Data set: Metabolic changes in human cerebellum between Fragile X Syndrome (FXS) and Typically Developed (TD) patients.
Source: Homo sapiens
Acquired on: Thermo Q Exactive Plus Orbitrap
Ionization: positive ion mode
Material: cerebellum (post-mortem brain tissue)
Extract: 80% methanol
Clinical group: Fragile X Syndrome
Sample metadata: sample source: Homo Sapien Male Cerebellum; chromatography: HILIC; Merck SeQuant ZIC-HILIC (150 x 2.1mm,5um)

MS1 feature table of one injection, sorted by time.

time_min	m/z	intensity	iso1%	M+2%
1.93	796.540	2.7e4	-	-
1.93	223.119	2.1e4	-	-
1.93	195.088	2.0e4	-	-
1.96	112.018	3.3e4	-	-
1.96	537.166	3.1e4	-	-
1.96	113.104	3.0e4	-	-
1.96	431.330	2.3e4	-	-
1.96	152.071	2.3e4	-	-
1.96	290.269	2.3e4	-	-
1.98	416.228	8.8e4	-	-
1.98	304.175	7.1e4	-	-
1.98	505.411	4.6e4	-	-
1.98	685.203	2.8e4	-	-
1.98	463.327	2.8e4	-	-
1.98	328.295	2.7e4	-	-
1.98	304.300	2.4e4	-	-
2.01	113.060	6.4e4	-	-
2.01	488.358	4.5e4	-	-
2.01	490.375	3.4e4	-	-
2.01	300.195	3.0e4	-	-
2.01	120.066	2.2e4	-	-
2.03	500.379	1.3e5	-	-
2.03	343.199	4.5e4	-	-
2.03	558.421	3.4e4	-	-
2.03	533.540	3.1e4	-	-
2.03	153.091	2.7e4	-	-
2.03	152.107	2.4e4	-	-
2.03	370.233	2.4e4	-	-
2.03	822.754	2.2e4	-	-
2.03	149.060	2.2e4	-	-
2.03	300.180	2.1e4	-	-
2.03	137.096	1.9e4	-	-
2.05	731.605	5.6e4	55	-
2.05	332.207	4.7e4	-	-
2.05	703.574	3.3e4	-	-
2.05	129.066	3.2e4	-	-
2.05	113.112	3.1e4	-	-
2.05	123.117	2.7e4	-	-
2.05	753.517	2.6e4	-	-
2.05	544.457	2.4e4	-	-
2.05	187.108	2.4e4	-	-
2.05	193.122	2.2e4	-	-
2.08	384.295	1.1e5	-	-
2.08	258.116	5.7e4	-	-
2.08	367.268	5.2e4	-	-
2.08	324.238	3.8e4	-	-
2.08	190.050	3.3e4	-	-
2.08	332.331	3.1e4	-	-
2.08	211.169	2.9e4	-	-
2.08	125.096	2.4e4	-	-
2.08	376.175	2.4e4	-	-
2.08	810.752	2.4e4	-	-
2.08	133.064	2.2e4	-	-
2.08	81.070	2.1e4	-	-
2.08	149.096	1.9e4	-	-
2.08	211.200	1.9e4	-	-
2.10	284.185	1.4e5	-	-
2.10	172.169	1.3e5	-	-
2.10	255.159	1.2e5	-	-
2.10	98.985	6.8e4	-	-
2.10	326.253	6.4e4	-	-
2.10	123.081	6.2e4	-	-
2.10	155.047	5.6e4	-	-
2.10	105.034	5.3e4	-	-
2.10	171.138	4.9e4	-	-
2.10	404.206	4.1e4	-	-
2.10	95.086	3.7e4	-	-
2.10	195.138	3.2e4	-	-
2.10	225.185	2.4e4	-	-
2.10	111.081	2.3e4	-	-
2.10	182.118	1.8e4	-	-
2.13	228.196	1.5e5	-	-
2.13	143.082	1.1e5	-	-
2.13	272.185	1.1e5	-	-
2.13	273.253	3.4e4	-	-
2.13	316.175	3.0e4	-	-
2.13	164.067	1.8e4	-	-
2.15	331.205	6.7e4	-	-
2.15	214.180	5.2e4	-	-
2.15	192.138	3.8e4	-	-
2.15	200.165	3.5e4	-	-
2.15	320.207	2.9e4	-	-
2.15	430.280	2.7e4	-	-
2.15	202.107	2.5e4	-	-
2.15	140.082	2.2e4	-	-
2.15	639.611	2.0e4	-	-
2.18	342.248	6.3e4	-	-
2.18	426.269	5.8e4	-	-
2.18	185.201	5.1e4	-	-
2.18	97.065	4.2e4	-	-
2.18	113.103	3.9e4	-	-
2.18	164.107	2.7e4	-	-
2.18	298.222	2.6e4	-	-
2.18	438.270	2.5e4	-	-
2.18	121.101	2.4e4	-	-
2.18	171.142	2.3e4	-	-
2.18	272.222	2.2e4	-	-
2.20	204.105	1.6e5	-	-
2.20	386.274	5.4e4	-	-
2.20	496.339	5.4e4	-	-
2.20	416.285	4.5e4	-	-
2.20	219.174	4.4e4	-	-
2.20	364.232	3.8e4	-	-
2.20	272.258	3.4e4	-	-
2.20	325.221	3.3e4	-	-
2.20	115.076	2.9e4	-	-
2.20	139.112	2.8e4	-	-
2.20	308.279	2.8e4	-	-
2.20	155.107	2.7e4	-	-
2.20	290.269	2.6e4	-	-
2.20	195.088	2.6e4	-	-
2.20	141.091	2.5e4	-	-
2.20	169.086	2.4e4	-	-
2.20	881.834	2.1e4	-	-
2.20	510.436	2.0e4	-	-
2.23	352.233	1.4e5	-	-
2.23	372.258	8.5e4	-	-
2.23	281.196	7.6e4	-	-
2.23	306.191	5.5e4	-	-
2.23	216.196	5.2e4	-	-
2.23	294.191	3.3e4	-	-
2.23	278.248	3.3e4	-	-
2.23	838.783	3.2e4	-	-
2.23	410.274	3.1e4	-	-
2.23	206.083	2.8e4	-	-
2.23	318.191	2.7e4	-	-
2.23	87.045	2.5e4	-	-
2.23	103.087	2.4e4	-	-
2.23	853.803	2.4e4	-	-
2.23	176.092	2.2e4	-	-
2.23	274.201	2.1e4	-	-
2.23	936.892	2.0e4	-	-
2.23	291.253	1.9e4	-	-
2.23	422.383	1.8e4	-	-
2.25	360.201	7.3e4	-	-
2.25	237.170	4.7e4	-	-
2.27	328.233	1.0e5	-	-
2.27	358.243	4.7e4	-	-
2.27	284.206	4.5e4	-	-
2.27	279.137	3.9e4	-	-
2.27	565.566	1.9e4	-	-
2.30	267.180	9.0e4	-	-
2.30	279.170	4.8e4	-	-
2.30	198.185	4.5e4	-	-
2.30	432.280	2.9e4	-	-
2.30	421.247	2.6e4	-	-
2.30	183.102	2.6e4	-	-
2.32	314.217	7.8e4	-	-
2.32	193.143	6.4e4	-	-
2.32	150.091	2.4e4	-	-
2.32	97.040	2.3e4	-	-
2.32	667.642	2.1e4	-	-
2.35	223.154	1.4e5	-	-
2.35	388.254	8.0e4	-	-
2.35	343.295	7.6e4	-	-
2.35	206.063	5.3e4	-	-
2.35	280.096	2.8e4	-	-
2.35	669.621	2.5e4	-	-
2.35	334.172	2.5e4	-	-
2.37	344.228	1.1e5	-	-
2.37	253.164	7.5e4	-	-
2.37	245.186	6.7e4	-	-
2.37	177.112	5.4e4	-	-
2.37	216.123	2.5e4	-	-
2.37	242.175	2.4e4	-	-
2.40	230.175	1.6e5	-	-
2.40	215.154	1.4e5	-	-
2.40	283.175	9.5e4	-	-
2.40	275.233	8.2e4	-	-
2.40	216.069	7.7e4	-	-
2.40	271.165	7.3e4	-	-
2.40	212.118	4.3e4	-	-
2.40	89.060	3.6e4	-	-
2.40	151.087	3.0e4	-	-
2.40	172.112	2.9e4	-	-
2.40	187.144	2.5e4	-	-
2.40	132.089	2.3e4	-	-
2.40	208.133	2.2e4	-	-
2.40	159.157	2.0e4	-	-
2.40	214.144	2.0e4	-	-
2.42	256.175	1.5e5	-	-
2.42	684.247	1.4e5	-	-
2.42	209.138	1.1e5	-	-
2.42	172.133	9.8e4	-	-
2.42	285.200	7.2e4	-	-
2.42	198.149	6.9e4	-	-
2.42	216.159	5.9e4	-	-
2.42	265.154	5.0e4	-	-
2.42	158.118	4.6e4	-	-
2.42	937.018	4.4e4	-	-
2.42	136.087	3.9e4	-	-
2.42	133.086	3.6e4	-	-
2.42	283.165	3.4e4	-	-
2.42	328.223	3.2e4	-	-
2.42	110.060	3.2e4	-	-
2.42	134.081	2.8e4	-	-
2.42	304.300	2.8e4	-	-
2.42	200.128	2.8e4	-	-
2.42	201.160	2.6e4	-	-
2.42	168.102	2.4e4	-	-
2.42	532.410	2.1e4	-	-
2.42	165.139	2.1e4	-	-
2.42	123.080	1.8e4	-	-
2.42	396.168	1.8e4	-	-
2.44	243.134	1.3e5	-	-
2.44	267.173	9.9e4	-	-
2.44	220.097	7.3e4	-	-
2.44	301.175	7.0e4	-	-
2.44	933.507	6.3e4	125	-
2.44	204.123	5.9e4	-	-
2.44	245.149	4.7e4	-	-
2.44	454.155	4.5e4	-	-
2.44	140.107	3.7e4	-	-
2.44	180.102	3.5e4	-	-
2.44	928.502	3.2e4	-	-
2.44	204.087	3.1e4	-	-
2.44	73.026	3.0e4	-	-
2.44	170.129	2.8e4	-	-
2.44	167.107	2.7e4	-	-
2.44	87.056	2.7e4	-	-
2.44	728.602	2.5e4	-	-
2.47	186.112	1.1e5	-	-
2.47	212.106	8.7e4	-	-
2.47	124.087	6.3e4	-	-
2.47	200.012	3.3e4	-	-
2.47	174.149	3.2e4	-	-
2.47	212.109	3.1e4	-	-
2.47	166.086	3.0e4	-	-
2.47	138.055	2.9e4	-	-
2.47	566.550	2.8e4	-	-
2.47	328.295	2.8e4	-	-
2.47	423.183	2.7e4	-	-
2.47	124.076	2.5e4	-	-
2.47	400.378	2.1e4	-	-
2.47	225.123	1.9e4	-	-
2.47	217.154	1.8e4	-	-
2.49	212.085	1.0e5	-	-
2.49	212.087	1.0e5	-	-
2.49	126.091	5.0e4	-	-
2.49	125.082	4.2e4	-	-
2.49	227.175	3.6e4	-	-
2.52	156.042	1.2e5	-	-
2.52	174.112	4.2e4	-	-
2.52	372.347	2.9e4	-	-
2.52	266.013	2.8e4	-	-
2.52	223.119	2.8e4	-	-
2.52	120.066	2.4e4	-	-
2.54	301.060	6.2e4	-	-
2.54	170.118	3.4e4	-	-
2.54	141.983	3.0e4	-	-
2.54	121.040	2.7e4	-	-
2.54	758.220	2.1e4	-	-
2.54	209.154	2.0e4	-	-
2.54	141.091	1.9e4	-	-
2.54	350.326	1.9e4	-	-
2.57	256.263	2.5e4	-	-
2.57	159.169	2.4e4	-	-
2.57	219.174	2.0e4	-	-
2.57	194.154	1.9e4	-	-
2.59	300.195	3.4e4	-	-
2.59	346.118	3.0e4	-	-
2.59	156.102	2.9e4	-	-
2.59	199.011	2.5e4	-	-
2.59	182.009	2.5e4	-	-
2.59	285.334	2.4e4	-	-
2.62	126.991	3.0e4	-	-
2.62	212.078	2.6e4	-	-
2.62	210.029	2.5e4	-	-
2.62	117.066	2.3e4	-	-
2.62	176.143	2.2e4	-	-
2.62	201.976	1.9e4	-	-
2.64	153.102	2.9e4	-	-
2.64	265.104	2.4e4	-	-
2.64	150.128	2.0e4	-	-
2.64	307.997	2.0e4	-	-
2.64	97.040	2.0e4	-	-
2.64	127.073	2.0e4	-	-
2.64	288.013	1.9e4	-	-
2.64	445.165	1.9e4	-	-
2.64	433.254	1.9e4	-	-
2.64	207.018	1.7e4	-	-
2.64	84.064	1.6e4	-	-
2.64	149.096	1.5e4	-	-
2.64	255.195	1.5e4	-	-
2.66	190.050	2.5e4	-	-
2.66	100.040	2.4e4	-	-
2.66	126.066	2.2e4	-	-
2.66	140.082	2.1e4	-	-
2.66	122.086	2.1e4	-	-
2.66	114.055	1.8e4	-	-
2.66	144.065	1.7e4	-	-
2.69	152.071	7.0e4	-	-
2.69	162.058	6.0e4	-	-
2.69	88.079	3.7e4	-	-
2.69	150.091	2.6e4	-	-
2.69	134.081	2.5e4	-	-
2.69	242.284	2.2e4	-	-
2.69	140.143	2.1e4	-	-
2.69	377.229	1.9e4	-	-
2.69	388.254	1.8e4	-	-
2.69	319.284	1.7e4	-	-
2.69	123.080	1.7e4	-	-
2.74	206.083	2.2e4	-	-
2.74	308.279	1.9e4	-	-
2.74	832.239	1.5e4	-	-
2.76	193.095	2.4e4	-	-
2.76	198.124	2.2e4	-	-
2.76	316.175	2.2e4	-	-
2.76	423.182	1.9e4	-	-
2.76	181.060	1.9e4	-	-
2.79	129.066	2.8e4	-	-
2.79	138.066	1.9e4	-	-
2.79	156.987	1.7e4	-	-
2.79	185.184	1.5e4	-	-
2.81	74.099	5.7e4	-	-
2.81	556.441	3.5e4	-	-
2.81	168.123	2.9e4	-	-
2.81	417.314	2.6e4	-	-
2.81	172.112	2.5e4	-	-
2.81	110.097	2.5e4	-	-
2.81	810.752	2.4e4	-	-
2.81	290.269	2.4e4	-	-
2.81	510.436	2.1e4	-	-
2.81	166.098	1.6e4	-	-
2.81	204.069	1.6e4	-	-
2.84	880.830	3.4e4	-	-
2.84	108.081	2.7e4	-	-
2.84	160.116	2.2e4	-	-
2.84	216.123	2.1e4	-	-
2.84	164.107	2.1e4	-	-
2.84	222.149	1.9e4	-	-
2.84	183.102	1.8e4	-	-
2.84	357.147	1.7e4	-	-
2.86	113.112	3.8e4	-	-
2.86	242.175	2.5e4	-	-
2.86	364.342	2.1e4	-	-
2.86	936.893	1.9e4	-	-
2.88	258.170	2.3e4	-	-
2.88	319.054	2.2e4	-	-
2.88	639.611	2.1e4	-	-
2.88	132.089	2.0e4	-	-
2.88	230.175	1.9e4	-	-
2.88	496.420	1.5e4	-	-
2.91	240.142	2.9e4	-	-
2.91	188.107	2.2e4	-	-
2.93	134.081	3.4e4	-	-
2.93	488.358	2.3e4	-	-
2.93	176.092	2.2e4	-	-
2.93	522.597	2.1e4	-	-
2.93	197.165	1.9e4	-	-
2.96	144.065	4.8e4	-	-
2.96	344.227	3.0e4	-	-
2.96	124.076	2.4e4	-	-
2.96	139.087	2.2e4	-	-
2.96	825.772	2.0e4	-	-
2.96	198.185	1.8e4	-	-
2.96	212.128	1.8e4	-	-
2.98	852.799	3.4e4	-	-
2.98	388.254	2.3e4	-	-
2.98	437.345	2.3e4	-	-
2.98	165.139	2.1e4	-	-
3.01	382.041	4.6e4	-	-
3.01	195.088	2.9e4	-	-
3.01	134.081	2.8e4	-	-
3.01	640.587	2.4e4	-	-
3.01	183.113	2.4e4	-	-
3.01	165.102	2.3e4	-	-
3.01	84.045	2.0e4	-	-
3.01	600.467	1.7e4	-	-
3.01	438.379	1.6e4	-	-
3.01	369.384	1.5e4	-	-
3.03	908.861	3.1e4	-	-
3.03	193.095	2.5e4	-	-
3.03	300.202	2.3e4	-	-
3.03	118.069	2.2e4	-	-
3.03	156.987	1.6e4	-	-
3.05	188.139	4.4e4	-	-
3.05	122.097	3.1e4	-	-
3.05	87.056	1.9e4	-	-
3.08	310.176	5.0e4	-	-
3.08	88.079	3.6e4	-	-
3.08	565.566	2.3e4	-	-
3.08	838.783	2.3e4	-	-
3.08	155.107	2.2e4	-	-
3.08	133.063	2.1e4	-	-
3.08	445.164	2.1e4	-	-
3.08	168.102	1.9e4	-	-
3.08	194.154	1.8e4	-	-
3.10	215.154	1.3e5	-	-
3.10	144.066	5.5e4	-	-
3.10	217.154	2.9e4	-	-
3.10	166.086	2.5e4	-	-
3.10	280.097	2.2e4	-	-
3.10	201.123	2.0e4	-	-
3.13	190.050	6.2e4	-	-
3.13	153.102	2.0e4	-	-
3.13	141.102	2.0e4	-	-
3.13	184.170	1.6e4	-	-
3.15	113.104	3.9e4	-	-
3.15	417.314	3.4e4	-	-
